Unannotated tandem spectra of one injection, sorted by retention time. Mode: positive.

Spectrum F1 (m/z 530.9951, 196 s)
104.9910;11 128.9519;5 144.9828;18 186.9928;26 202.9665;4 226.9847;100 241.0011;4 268.9939;23 284.9674;6

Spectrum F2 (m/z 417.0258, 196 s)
104.1053;3 104.9910;93 128.9517;13 160.0326;5 171.0195;15 186.9927;100 198.9710;6 221.0158;8 238.9411;6 268.9943;9 280.0880;21

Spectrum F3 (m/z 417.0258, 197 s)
252.9701;12 268.9147;100 280.1138;16 302.0339;6 334.9404;36 373.0412;5 398.8974;4

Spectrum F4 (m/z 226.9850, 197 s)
104.9909;11 128.9518;4 144.9828;100 186.9093;6 194.1128;6 195.0963;8 195.1162;4 209.1121;7

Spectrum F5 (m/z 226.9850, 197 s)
62.9753;8 144.9303;100 167.1966;3 194.1074;5 195.0390;22 208.1541;4 209.0584;42

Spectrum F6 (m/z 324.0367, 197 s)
128.9518;25 160.0324;100 176.0633;5

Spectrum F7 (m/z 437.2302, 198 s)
98.9830;11 128.9517;4 207.1062;1 210.9471;3 212.9457;1 222.8804;1 337.0748;1 339.2643;1 437.2295;100

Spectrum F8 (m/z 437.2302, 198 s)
211.0508;9 213.0486;8 322.9111;51 324.1649;11 324.9257;100 327.0098;8 351.9585;9 354.9650;16 375.1886;8 392.8189;24 393.7532;8 405.0616;9 419.0359;27 420.0128;9

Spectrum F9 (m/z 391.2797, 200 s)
71.0761;7 113.0576;27 148.9673;80 166.9743;21 261.0625;24 279.1281;100

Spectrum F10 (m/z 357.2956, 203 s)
106.8533;5 106.8575;5 112.9787;7 115.0374;100 126.1265;12 128.9518;58 140.1671;5 144.9254;10 192.9606;6 268.9937;7 271.7156;6 285.0053;12 287.0030;47

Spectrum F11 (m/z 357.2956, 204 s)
113.0857;7 115.0328;37 132.9368;16 227.1267;21 245.0983;100 297.1744;3 312.8406;3 339.2143;8 340.0456;9 349.0035;4

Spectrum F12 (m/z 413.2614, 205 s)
111.0257;17 128.9864;25 255.1189;100 269.2284;97 273.2120;36 287.2024;35 301.1725;24 302.0740;18 313.0432;19 328.0562;32 329.0035;14 371.1295;9 394.8294;24 395.9928;15

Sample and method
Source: Homo sapiens
MS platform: LTQ Orbitrap Velos
Treatment: pandemic H1N1 influenza virus (Cal04)
Extract: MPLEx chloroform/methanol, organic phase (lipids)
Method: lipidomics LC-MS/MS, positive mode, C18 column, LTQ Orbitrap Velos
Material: cultured lung cells, lipid extract
Strain: Calu-3
Time: 0 h
Study: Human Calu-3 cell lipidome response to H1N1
